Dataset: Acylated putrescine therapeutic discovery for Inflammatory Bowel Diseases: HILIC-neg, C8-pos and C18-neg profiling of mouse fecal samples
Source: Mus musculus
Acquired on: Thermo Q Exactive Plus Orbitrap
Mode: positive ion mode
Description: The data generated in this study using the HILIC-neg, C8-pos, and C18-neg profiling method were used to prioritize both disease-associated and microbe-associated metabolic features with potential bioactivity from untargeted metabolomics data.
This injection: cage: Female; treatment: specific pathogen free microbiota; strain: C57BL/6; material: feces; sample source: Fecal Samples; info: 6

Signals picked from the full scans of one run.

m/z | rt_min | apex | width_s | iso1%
288.253 | 0.70 | 4.6e5 | 3 | -
395.228 | 0.70 | 4.6e5 | 3 | -
519.281 | 0.70 | 4.6e5 | 3 | -
325.139 | 0.70 | 4.6e5 | 4 | -
562.343 | 0.70 | 4.5e5 | 3 | -
264.171 | 0.70 | 4.5e5 | 3 | -
359.180 | 0.70 | 4.4e5 | 3 | -
348.144 | 0.70 | 4.4e5 | 4 | -
435.236 | 0.70 | 4.3e5 | 4 | -
238.107 | 0.70 | 4.2e5 | 8 | -
606.369 | 0.70 | 4.1e5 | 3 | -
402.235 | 0.70 | 4.1e5 | 3 | -
274.165 | 0.70 | 4.1e5 | 4 | -
464.284 | 0.70 | 3.9e5 | 2 | -
326.171 | 0.70 | 3.9e5 | 4 | -
438.285 | 0.70 | 3.8e5 | 3 | -
385.221 | 0.70 | 3.7e5 | 4 | -
609.312 | 0.70 | 3.7e5 | 3 | -
400.222 | 0.70 | 3.6e5 | 4 | -
334.186 | 0.70 | 3.6e5 | 6 | -
383.181 | 0.70 | 3.5e5 | 4 | -
312.155 | 0.70 | 3.5e5 | 4 | -
400.269 | 0.70 | 3.5e5 | 3 | -
345.166 | 0.70 | 3.4e5 | 4 | -
557.259 | 0.70 | 3.3e5 | 1 | -
499.254 | 0.70 | 3.3e5 | 5 | -
381.165 | 0.70 | 3.3e5 | 5 | -
446.260 | 0.70 | 3.3e5 | 3 | -
661.303 | 0.70 | 3.2e5 | 3 | -
256.191 | 0.70 | 3.2e5 | 3 | -
390.213 | 0.70 | 3.2e5 | 5 | -
308.160 | 0.70 | 3.1e5 | 8 | -
384.176 | 0.70 | 3.1e5 | 5 | -
355.168 | 0.70 | 3.0e5 | 3 | -
519.310 | 0.70 | 3.0e5 | 2 | -
463.253 | 0.70 | 3.0e5 | 2 | -
246.170 | 0.70 | 2.9e5 | 2 | -
450.235 | 0.70 | 2.9e5 | 3 | -
356.228 | 0.70 | 2.9e5 | 2 | -
226.191 | 0.70 | 2.9e5 | 1 | -
571.274 | 0.71 | 9.0e5 | 4 | -
273.123 | 0.71 | 8.7e5 | 5 | -
442.269 | 0.71 | 7.8e5 | 4 | -
555.280 | 0.71 | 4.9e5 | 4 | -
321.144 | 0.71 | 4.0e5 | 9 | -
349.223 | 0.71 | 4.0e5 | 4 | -
321.181 | 0.71 | 3.9e5 | 4 | -
423.260 | 0.71 | 3.2e5 | 4 | -
553.303 | 0.71 | 3.1e5 | 2 | -
370.244 | 0.71 | 3.0e5 | 3 | -
274.128 | 0.71 | 3.0e5 | 6 | -
516.338 | 0.71 | 5.8e5 | 3 | -
621.363 | 0.71 | 5.6e5 | 3 | -
560.364 | 0.71 | 3.5e5 | 3 | -
283.115 | 0.71 | 3.2e5 | 4 | -
506.280 | 0.72 | 1.1e6 | 4 | -
412.236 | 0.72 | 8.8e5 | 3 | 20
472.312 | 0.72 | 7.5e5 | 3 | -
229.105 | 0.72 | 4.2e5 | 5 | -
318.191 | 0.72 | 3.6e5 | 6 | -
547.312 | 0.72 | 3.3e5 | 3 | -
704.350 | 0.72 | 3.0e5 | 3 | -
643.295 | 0.72 | 7.5e5 | 4 | 45
489.307 | 0.73 | 6.5e5 | 3 | -
287.147 | 0.73 | 4.9e5 | 3 | -
367.210 | 0.73 | 3.8e5 | 5 | -
341.171 | 0.73 | 1.1e6 | 6 | -
603.302 | 0.73 | 8.3e5 | 4 | -
428.286 | 0.73 | 5.7e5 | 3 | -
466.316 | 0.73 | 4.2e5 | 3 | 37
574.380 | 0.73 | 3.8e5 | 2 | -
313.163 | 0.73 | 3.2e5 | 4 | -
383.205 | 0.73 | 3.1e5 | 4 | -
486.328 | 0.74 | 5.6e5 | 3 | -
251.125 | 0.74 | 5.5e5 | 5 | -
530.354 | 0.74 | 5.0e5 | 3 | -
625.285 | 0.74 | 4.7e5 | 3 | -
511.290 | 0.74 | 4.6e5 | 3 | -
442.317 | 0.74 | 4.4e5 | 3 | -
413.251 | 0.74 | 3.5e5 | 5 | -
311.147 | 0.74 | 3.4e5 | 5 | -
251.185 | 0.74 | 3.3e5 | 3 | -
585.292 | 0.74 | 5.2e5 | 5 | 34
411.236 | 0.74 | 3.4e5 | 3 | -
323.206 | 0.75 | 9.1e5 | 3 | -
340.233 | 0.75 | 4.2e5 | 3 | -
345.189 | 0.75 | 3.6e5 | 3 | -
442.301 | 0.75 | 3.5e5 | 3 | -
369.225 | 0.75 | 3.0e5 | 4 | -
398.275 | 0.75 | 9.5e5 | 3 | -
261.095 | 0.75 | 5.0e5 | 4 | -
281.111 | 0.75 | 4.4e5 | 5 | -
456.317 | 0.75 | 3.9e5 | 2 | -
311.121 | 0.76 | 1.4e6 | 6 | -
237.084 | 0.76 | 4.6e5 | 5 | -
228.084 | 0.76 | 2.9e5 | 5 | -
406.132 | 0.77 | 6.3e5 | 5 | -
305.084 | 0.77 | 5.7e5 | 7 | 11
252.045 | 0.93 | 3.3e5 | 129 | -
449.154 | 0.95 | 7.6e5 | 142 | -
278.232 | 2.48 | 4.3e5 | 32 | 14
238.067 | 2.66 | 3.6e5 | 157 | -
237.075 | 2.75 | 8.6e5 | 158 | -
430.211 | 2.83 | 7.4e5 | 7 | 19
265.164 | 2.88 | 3.0e5 | 12 | -
295.105 | 2.90 | 5.8e5 | 11 | 17
273.123 | 2.90 | 4.6e5 | 11 | 20
437.171 | 2.93 | 2.9e5 | 4 | 24
639.324 | 2.98 | 6.7e5 | 9 | -
306.264 | 2.99 | 4.0e5 | 5 | 17
349.223 | 3.01 | 6.6e5 | 5 | 17
444.280 | 3.01 | 3.0e5 | 5 | -
628.299 | 3.01 | 3.5e5 | 4 | 37
533.297 | 3.02 | 6.1e5 | 9 | -
535.276 | 3.03 | 5.4e5 | 6 | 31
441.201 | 3.04 | 3.1e5 | 4 | 30
463.184 | 3.05 | 5.1e5 | 4 | 30
598.335 | 3.07 | 3.9e5 | 5 | 37
550.295 | 3.08 | 5.0e5 | 6 | 20
549.292 | 3.09 | 1.6e6 | 6 | -
370.243 | 3.10 | 3.7e5 | 6 | 12
341.171 | 3.11 | 1.7e6 | 4 | 17
568.313 | 3.11 | 2.9e5 | 4 | -
511.255 | 3.11 | 1.2e6 | 4 | 28
612.304 | 3.12 | 6.8e5 | 3 | 40
590.322 | 3.12 | 5.3e5 | 3 | -
488.252 | 3.13 | 1.4e6 | 5 | 20
622.316 | 3.15 | 4.2e5 | 5 | 22
414.270 | 3.16 | 7.2e5 | 5 | -
334.186 | 3.16 | 8.5e5 | 6 | 17
477.271 | 3.17 | 6.1e5 | 4 | 26
410.254 | 3.18 | 8.0e5 | 3 | 24
227.125 | 3.18 | 3.4e5 | 6 | -
339.141 | 3.18 | 3.2e5 | 7 | -
309.087 | 3.21 | 3.3e5 | 4 | 20
458.296 | 3.22 | 8.4e5 | 5 | 20
348.144 | 3.22 | 9.7e5 | 3 | 20
567.281 | 3.22 | 4.9e5 | 7 | -
591.319 | 3.23 | 6.0e5 | 3 | 39
519.310 | 3.23 | 4.9e5 | 3 | 33
353.099 | 3.23 | 3.0e5 | 3 | 21
345.188 | 3.23 | 5.9e5 | 5 | 13
340.233 | 3.24 | 1.2e6 | 6 | -
502.322 | 3.24 | 6.4e5 | 5 | -
589.285 | 3.24 | 3.0e5 | 8 | -
377.280 | 3.24 | 5.0e5 | 6 | 26
398.239 | 3.25 | 5.3e5 | 5 | 19
643.295 | 3.27 | 4.0e5 | 4 | 38
621.313 | 3.27 | 1.2e6 | 5 | -
367.209 | 3.27 | 5.6e5 | 14 | 20
277.128 | 3.27 | 4.5e5 | 5 | 17
546.348 | 3.28 | 4.2e5 | 5 | -
491.334 | 3.28 | 4.0e5 | 12 | -
532.294 | 3.28 | 7.2e5 | 4 | 33
238.141 | 3.28 | 3.6e5 | 4 | -
327.141 | 3.28 | 3.2e5 | 10 | -
442.265 | 3.29 | 5.9e5 | 4 | 18
395.290 | 3.29 | 4.2e5 | 8 | 23
384.259 | 3.30 | 6.3e5 | 5 | 19
507.273 | 3.30 | 6.1e5 | 3 | 29
254.172 | 3.30 | 4.6e5 | 5 | -
591.300 | 3.30 | 3.4e5 | 4 | 33
252.157 | 3.31 | 5.7e5 | 11 | -
490.337 | 3.31 | 3.7e5 | 3 | -
546.294 | 3.33 | 7.9e5 | 4 | 23
400.269 | 3.33 | 6.9e5 | 3 | 20
268.188 | 3.33 | 4.7e5 | 13 | -
371.241 | 3.33 | 4.4e5 | 7 | 18
472.244 | 3.33 | 4.3e5 | 4 | 32
429.288 | 3.33 | 3.5e5 | 4 | -
461.228 | 3.33 | 3.3e5 | 3 | 30
428.285 | 3.34 | 1.6e6 | 4 | -
567.317 | 3.37 | 1.1e6 | 4 | 33
704.350 | 3.37 | 6.4e5 | 4 | 38
561.291 | 3.38 | 6.2e5 | 4 | 29
412.254 | 3.38 | 5.8e5 | 7 | -
686.339 | 3.38 | 4.9e5 | 4 | 50
509.289 | 3.38 | 3.7e5 | 3 | 31
612.371 | 3.39 | 1.1e6 | 3 | 64
458.228 | 3.39 | 6.4e5 | 3 | 26
547.312 | 3.40 | 1.1e6 | 3 | 31
597.287 | 3.40 | 6.6e5 | 3 | 31
516.338 | 3.40 | 1.3e6 | 4 | 24
542.269 | 3.40 | 4.5e5 | 3 | -
563.247 | 3.41 | 8.0e5 | 3 | 33
549.321 | 3.41 | 3.6e5 | 6 | -
595.273 | 3.41 | 3.9e5 | 3 | 40
535.324 | 3.41 | 3.1e5 | 5 | 45
541.265 | 3.42 | 1.5e6 | 3 | -
560.364 | 3.42 | 8.6e5 | 4 | 30
573.291 | 3.42 | 1.2e6 | 3 | 34
506.249 | 3.42 | 4.4e5 | 5 | -
569.295 | 3.42 | 3.9e5 | 4 | 37
303.170 | 3.42 | 3.7e5 | 7 | -
423.212 | 3.42 | 3.1e5 | 3 | -
618.237 | 3.43 | 1.5e6 | 3 | 31
625.284 | 3.43 | 1.4e6 | 3 | 36
414.194 | 3.43 | 9.1e5 | 3 | 20
514.283 | 3.43 | 8.2e5 | 6 | 49
630.308 | 3.43 | 5.2e5 | 2 | 60
